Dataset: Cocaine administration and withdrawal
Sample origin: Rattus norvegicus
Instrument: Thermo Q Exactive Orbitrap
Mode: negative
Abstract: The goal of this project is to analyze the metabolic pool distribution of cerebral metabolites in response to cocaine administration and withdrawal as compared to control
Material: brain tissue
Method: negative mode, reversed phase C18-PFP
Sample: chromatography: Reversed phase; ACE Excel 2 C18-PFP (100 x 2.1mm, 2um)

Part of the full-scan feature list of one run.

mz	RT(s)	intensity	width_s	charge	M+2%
654.4	130	7.7e3	3	-	-
450.3	130	7.2e3	4	-	-
879.4	130	7.2e3	5	-	-
463.3	130	7.0e3	3	-	-
591.2	130	6.8e3	2	-	-
679.1	130	6.7e3	2	-	-
517.5	130	6.2e3	3	-	-
902.2	130	5.9e3	4	1	-
312.3	130	5.8e3	3	-	-
819.1	130	5.4e3	3	1	-
543.4	130	3.1e4	3	-	-
340.1	130	2.8e4	2	1	-
178.1	130	2.0e4	3	-	-
844.2	130	1.7e4	2	1	-
384.1	130	1.3e4	2	-	-
495.3	130	1.2e4	2	-	-
314.2	130	1.2e4	2	-	-
631.1	130	9.3e3	2	-	-
330.2	130	9.0e3	4	1	-
371.2	130	7.2e3	2	-	-
651.2	130	7.2e3	3	-	-
506.1	130	6.8e3	3	-	-
656.2	130	6.7e3	2	-	-
383.4	130	6.6e3	3	-	-
492.9	130	6.5e3	3	-	-
801.6	130	6.3e3	4	-	-
975.1	130	6.0e3	3	-	-
699.3	130	5.8e3	4	-	-
667.2	130	5.5e3	4	-	-
793.0	130	5.4e3	3	-	-
467.3	130	5.4e3	3	-	-
551.2	131	2.8e4	2	-	-
635.3	131	2.5e4	2	1	-
552.3	131	1.7e4	2	1	-
444.3	131	1.4e4	2	-	-
349.2	131	1.2e4	2	-	-
324.2	131	1.1e4	2	-	-
502.1	131	1.0e4	5	-	-
505.1	131	1.0e4	3	-	-
875.2	131	9.4e3	3	1	-
860.2	131	8.1e3	5	-	-
769.1	131	7.3e3	2	-	-
376.2	131	7.3e3	3	-	-
885.0	131	6.9e3	5	-	-
677.8	131	6.6e3	4	-	-
192.1	131	6.4e3	3	-	-
675.2	131	6.1e3	5	-	-
659.2	131	6.0e3	5	-	-
653.3	131	6.0e3	3	-	-
664.5	131	5.9e3	5	-	-
172.2	131	5.8e3	4	-	-
116.1	131	5.7e3	4	-	-
386.3	131	5.7e3	3	-	-
494.2	131	5.5e3	4	-	-
535.3	131	5.5e3	2	-	-
979.2	131	5.4e3	3	-	-
350.2	131	2.3e4	2	-	-
301.1	131	2.0e4	3	1	-
445.1	131	1.9e4	3	1	24
721.4	131	1.1e4	2	-	-
641.5	131	9.9e3	2	-	-
741.2	131	8.0e3	3	-	-
374.3	131	7.5e3	3	-	-
725.2	131	7.2e3	4	-	-
655.3	131	6.8e3	3	-	-
673.2	131	6.6e3	4	-	-
443.2	131	6.2e3	2	-	-
760.2	131	6.0e3	3	-	-
676.3	131	5.6e3	4	-	-
948.2	131	5.5e3	4	1	-
862.3	131	5.4e3	2	-	-
671.1	131	5.4e3	3	-	-
500.4	132	8.5e3	3	-	-
464.2	132	7.9e3	3	-	-
781.1	132	6.2e3	3	-	-
265.2	132	6.2e3	2	-	-
420.2	132	1.7e4	2	1	-
926.6	132	6.3e3	5	-	-
660.3	132	8.4e3	5	1	-
288.2	132	6.9e3	3	-	-
276.1	132	5.8e3	5	-	-
297.1	133	1.9e4	2	1	-
736.4	133	5.8e3	4	-	-
712.9	133	2.7e4	2	1	-
654.0	133	2.1e4	2	1	-
378.2	133	1.2e4	2	-	-
735.2	133	5.8e3	3	-	-
416.2	134	3.3e4	2	1	-
458.2	134	1.4e4	4	1	-
461.2	134	1.1e4	2	1	-
227.1	134	8.8e3	2	-	-
772.8	134	5.5e3	2	-	-
730.1	134	6.0e3	3	-	-
414.2	135	2.8e4	2	1	-
460.2	135	9.7e3	3	-	-
866.3	135	8.4e3	3	-	-
605.9	135	7.0e3	2	-	-
374.2	135	6.5e3	3	-	-
608.0	135	2.2e4	2	1	-
367.2	135	1.6e4	2	-	-
192.0	136	1.2e4	2	-	-
455.2	136	1.1e4	2	-	-
271.1	136	1.0e4	2	-	-
326.2	136	9.2e3	2	-	-
521.2	136	7.7e3	2	-	-
641.2	136	6.8e3	3	-	-
576.2	136	6.8e3	2	-	-
498.3	136	6.7e3	4	-	-
575.4	136	6.6e3	2	-	-
282.2	136	3.0e4	2	-	-
411.2	136	1.1e4	3	1	-
396.2	136	6.6e3	9	-	-
352.3	136	6.1e3	2	-	-
721.3	137	6.6e3	3	1	-
600.3	137	5.4e3	2	-	-
784.2	137	3.7e4	2	1	-
311.2	137	1.3e4	2	-	-
332.2	137	1.0e4	1	-	-
269.2	137	7.0e3	2	-	-
806.1	137	5.9e3	3	-	-
516.2	137	5.7e3	2	-	-
397.2	137	5.5e3	3	-	-
384.2	138	6.9e3	3	-	-
255.3	138	1.8e4	5	-	-
932.1	138	1.1e4	3	-	-
639.3	138	6.2e3	3	-	-
328.1	139	1.2e4	2	-	-
932.8	139	1.0e4	2	1	-
329.2	139	7.9e3	2	-	-
417.3	139	6.5e3	4	-	-
831.3	139	6.3e3	2	-	-
346.1	139	5.5e3	5	-	-
299.0	139	1.5e4	2	1	14
287.1	139	8.3e3	2	-	-
550.2	139	6.5e3	6	-	-
233.1	140	1.7e4	2	1	-
608.3	140	1.2e4	2	-	-
358.2	140	9.3e3	2	-	-
244.1	140	7.3e3	4	-	-
376.2	140	5.7e3	2	-	-
398.1	140	5.6e3	3	-	-
696.4	140	5.5e3	4	1	-
253.2	140	5.4e3	3	-	-
258.1	140	3.7e4	2	1	-
265.2	140	6.8e3	2	-	-
418.2	141	1.0e4	3	-	-
149.0	141	8.5e3	4	-	-
388.1	141	6.6e3	2	-	-
477.2	141	3.5e4	2	1	-
373.2	141	2.7e4	3	-	-
666.2	141	9.4e3	3	-	-
395.1	141	8.1e3	3	-	-
248.0	142	2.6e4	2	1	-
963.3	142	1.1e4	2	1	27
372.5	142	7.0e3	3	-	-
971.4	142	6.4e3	3	1	-
422.2	142	6.2e3	2	-	-
204.1	142	5.7e3	3	-	-
326.2	142	2.1e4	3	-	-
668.1	142	1.7e4	2	1	21
394.1	142	1.4e4	2	-	-
272.1	142	1.0e4	2	1	-
310.1	142	7.4e3	2	-	-
330.3	142	7.1e3	2	1	-
535.2	142	5.7e3	3	-	-
325.1	143	1.1e4	3	-	-
197.0	143	7.9e3	2	-	-
267.2	143	2.4e4	2	1	-
354.2	143	1.8e4	3	1	-
706.6	143	1.2e4	2	-	-
444.1	143	1.1e4	2	-	-
383.2	143	9.8e3	2	-	-
178.1	143	5.9e3	2	-	-
458.2	144	1.1e4	2	-	-
445.2	144	1.0e4	2	1	-
648.2	144	9.0e3	2	-	-
852.2	144	1.3e4	3	1	-
368.2	144	9.0e3	2	1	-
370.2	145	1.4e4	2	1	-
572.2	145	9.6e3	3	-	-
463.3	145	5.9e3	2	-	-
260.1	145	2.5e4	2	-	-
322.1	145	2.0e4	2	1	11
373.1	146	1.4e4	3	-	-
471.2	146	1.2e4	2	-	-
314.1	146	6.9e3	3	-	-
327.2	146	6.7e3	2	-	-
224.0	146	2.2e4	2	-	-
288.1	146	1.8e4	2	1	-
192.1	146	9.5e3	2	-	-
431.2	146	8.4e3	2	1	27
165.0	146	8.1e3	3	-	-
315.2	146	6.2e3	2	-	-
253.2	146	6.0e3	3	-	-
261.1	147	2.6e4	2	1	8
580.1	147	1.4e4	3	1	-
275.1	147	2.3e4	2	1	-
506.2	147	9.4e3	3	1	-
227.1	148	1.7e4	2	1	-
576.2	148	9.7e3	2	-	-
457.1	148	8.7e3	2	-	-
468.1	148	6.7e3	3	1	-
418.2	148	6.1e3	4	-	-
273.0	149	2.2e4	2	1	-
284.1	149	9.8e3	2	-	-
417.3	149	9.1e3	3	-	-
302.1	149	7.6e3	2	-	-
297.1	149	7.6e3	3	-	-
410.1	149	8.5e3	2	-	-
690.2	150	1.3e4	3	1	28
932.1	150	1.2e4	4	-	-
363.1	150	8.4e3	3	-	-
402.1	150	7.9e3	2	-	-
351.1	150	2.6e4	2	1	-
450.3	150	1.0e4	2	1	-
515.1	150	8.3e3	2	-	-
245.1	151	1.3e4	2	-	-
502.2	151	7.8e3	3	-	-
472.2	151	5.4e3	2	-	-
126.2	151	1.5e4	2	-	-
488.2	152	5.9e3	2	-	-
214.1	152	1.5e4	2	-	-
144.0	152	1.1e4	3	-	-
549.1	152	6.4e3	2	1	-
145.0	152	5.5e3	8	-	-
578.2	153	5.7e3	2	1	-
543.2	153	1.4e4	2	1	-
462.1	153	6.3e3	2	-	-
427.3	154	7.8e3	2	-	-
387.1	154	7.4e3	2	-	-
388.3	154	5.9e3	3	-	-
215.1	155	1.2e4	2	-	-
259.1	155	1.1e4	2	-	-
265.2	155	8.2e3	3	-	-
454.1	155	5.9e3	5	-	-
743.3	155	5.8e3	4	-	-
486.2	155	1.9e4	2	1	-
373.2	155	1.3e4	2	-	-
512.0	155	8.3e3	3	-	-
478.1	156	1.5e4	4	1	-
657.3	156	1.1e4	2	1	-
576.2	156	9.4e3	5	-	-
851.4	156	6.3e3	5	-	-
436.2	156	1.6e4	4	1	-
830.1	156	8.8e3	3	1	-
271.2	157	3.1e4	2	1	-
226.2	157	9.4e3	21	-	-
353.1	157	1.2e4	2	1	30
288.2	157	1.1e4	2	1	-
123.0	157	7.3e3	2	-	-
803.2	158	2.6e4	2	-	-
804.9	158	9.2e3	3	-	-
826.1	158	7.4e3	5	-	-
823.1	158	7.1e3	2	1	-
825.3	158	5.4e3	4	-	-
411.2	158	2.9e4	2	1	-
796.8	158	1.6e4	2	1	23
817.2	158	6.6e3	3	1	-
805.2	158	6.0e3	3	-	-
287.0	158	5.7e3	10	-	-
501.2	159	6.4e3	2	-	-
241.2	160	8.8e3	2	-	-
381.3	160	8.1e3	2	-	-
576.2	160	7.8e3	3	-	-
677.0	160	6.8e3	3	-	-
819.5	160	6.4e3	3	1	-
261.2	160	6.5e3	2	-	-
342.3	160	5.4e3	2	-	-
387.2	161	1.8e4	2	1	-
444.1	161	6.3e3	5	-	-
577.3	161	6.1e3	4	-	-
337.0	161	5.6e3	2	-	-
485.2	161	5.6e3	3	-	-
424.1	161	3.4e4	5	1	9
271.2	161	1.8e4	2	-	-
870.7	162	8.4e3	2	-	-
568.3	162	6.5e3	2	-	-
486.2	162	1.4e4	2	-	-
373.1	162	1.2e4	2	-	-
522.2	162	7.6e3	2	-	-
571.3	162	2.6e4	2	1	-
471.3	162	9.5e3	2	-	-
222.7	163	2.9e4	2	-	-
860.8	163	1.9e4	2	1	-
882.3	163	7.9e3	6	-	-
916.4	163	6.9e3	5	1	-
883.0	163	6.3e3	3	-	-
468.2	163	5.5e3	3	-	-
814.9	163	3.7e4	3	1	15
206.6	163	2.1e4	3	-	-
338.2	163	1.7e4	3	-	-
860.3	163	1.3e4	3	-	-
161.1	163	9.8e3	2	-	-
837.1	163	7.9e3	4	1	-
355.2	164	2.3e4	2	1	-
601.8	164	2.1e4	1	1	13
206.8	164	1.9e4	3	-	-
309.2	164	1.2e4	2	-	-
511.9	164	1.1e4	3	-	-
304.1	164	7.2e3	2	-	-
436.2	164	3.5e4	4	1	-
345.2	164	6.5e3	3	-	-
624.1	164	5.9e3	2	1	-
242.2	165	1.6e4	3	1	-
467.3	165	8.0e3	2	-	-
792.6	165	5.4e3	2	-	-
380.2	165	2.7e4	3	1	-
334.2	165	6.4e3	3	-	-
859.1	165	6.1e3	3	-	-
230.2	166	1.3e4	2	1	-
359.2	166	1.1e4	2	-	-
800.9	166	8.5e3	2	-	-
372.2	166	7.9e3	3	-	-
939.2	166	6.9e3	4	-	-
910.5	166	5.5e3	2	-	-
723.2	167	7.6e3	4	-	-
911.4	167	1.2e4	3	-	-
305.1	167	1.1e4	2	1	-
861.1	167	1.0e4	3	1	-
848.9	167	6.2e3	3	-	-
323.1	167	5.8e3	2	-	-
370.1	168	1.1e4	2	-	-
388.1	168	7.6e3	2	-	-
410.3	168	2.1e4	2	1	-
413.5	168	1.2e4	3	-	-
908.3	168	6.6e3	3	1	-
289.1	168	5.9e3	2	-	-
531.0	169	5.5e3	2	1	-
263.2	169	2.6e4	2	1	-
379.2	169	2.3e4	2	-	-
359.2	170	1.1e4	2	-	-
229.2	170	8.5e3	3	-	-
522.1	171	1.5e4	4	1	-
397.1	171	1.0e4	2	-	-
515.4	171	1.0e4	2	1	-
524.2	171	6.1e3	6	-	-
167.1	171	5.4e3	9	-	-
206.1	171	1.8e4	2	-	-
699.1	172	2.4e4	1	1	28
350.1	172	2.6e4	2	1	18
899.0	172	1.8e4	2	-	-
456.2	172	1.4e4	3	1	-
465.3	172	1.3e4	2	-	-
267.2	172	1.1e4	2	-	-
807.3	172	7.3e3	4	1	-
439.1	172	6.8e3	4	-	-
885.1	172	6.0e3	4	-	-
862.0	172	5.5e3	3	-	-
388.0	173	2.7e4	2	1	-
332.2	173	1.8e4	2	-	-
850.1	173	1.4e4	2	1	-
340.3	173	1.3e4	3	-	-
859.2	173	1.2e4	2	1	-
548.4	173	1.1e4	2	-	-
974.7	173	1.0e4	3	-	-
906.0	173	9.9e3	3	-	-
549.1	173	9.9e3	3	-	-
495.1	173	9.3e3	3	-	-
496.2	173	9.0e3	2	-	-
354.3	173	8.8e3	3	-	-
469.1	173	8.2e3	2	-	-
238.1	173	8.0e3	2	-	-
897.3	173	7.8e3	3	-	-
386.2	173	7.5e3	2	-	-
466.2	173	7.5e3	4	-	-
385.3	173	7.3e3	2	-	-
635.2	173	6.5e3	2	-	-
880.9	173	6.4e3	2	-	-
286.3	173	5.9e3	2	-	-
870.1	173	5.5e3	4	-	-
661.9	173	5.4e3	3	-	-
356.3	173	5.3e3	4	1	-
181.1	173	3.5e4	2	-	-
618.2	173	3.2e4	3	-	-
622.1	173	3.1e4	2	1	20
619.2	173	2.3e4	3	-	-
640.0	173	2.3e4	3	1	-
841.0	173	2.2e4	3	1	-
183.1	173	2.0e4	2	-	-
843.0	173	1.7e4	2	1	-
839.0	173	1.5e4	2	1	-
644.0	173	1.3e4	4	-	-
660.2	173	1.2e4	3	1	-
318.2	173	1.2e4	2	-	-
893.9	173	1.2e4	4	-	-
430.3	173	8.4e3	3	1	-
906.5	173	8.2e3	3	-	-
667.3	173	8.1e3	4	-	-
882.4	173	7.9e3	2	1	-
437.1	173	7.8e3	4	-	-
643.0	173	7.8e3	2	-	-
378.2	173	7.6e3	3	-	-
296.1	173	7.6e3	4	-	-
965.3	173	7.0e3	3	-	-
857.0	173	6.9e3	4	1	-
530.4	173	6.7e3	2	-	-
542.1	173	6.1e3	2	-	-
863.2	173	6.1e3	2	-	-
504.2	173	5.8e3	3	-	-
498.0	173	5.7e3	4	-	-
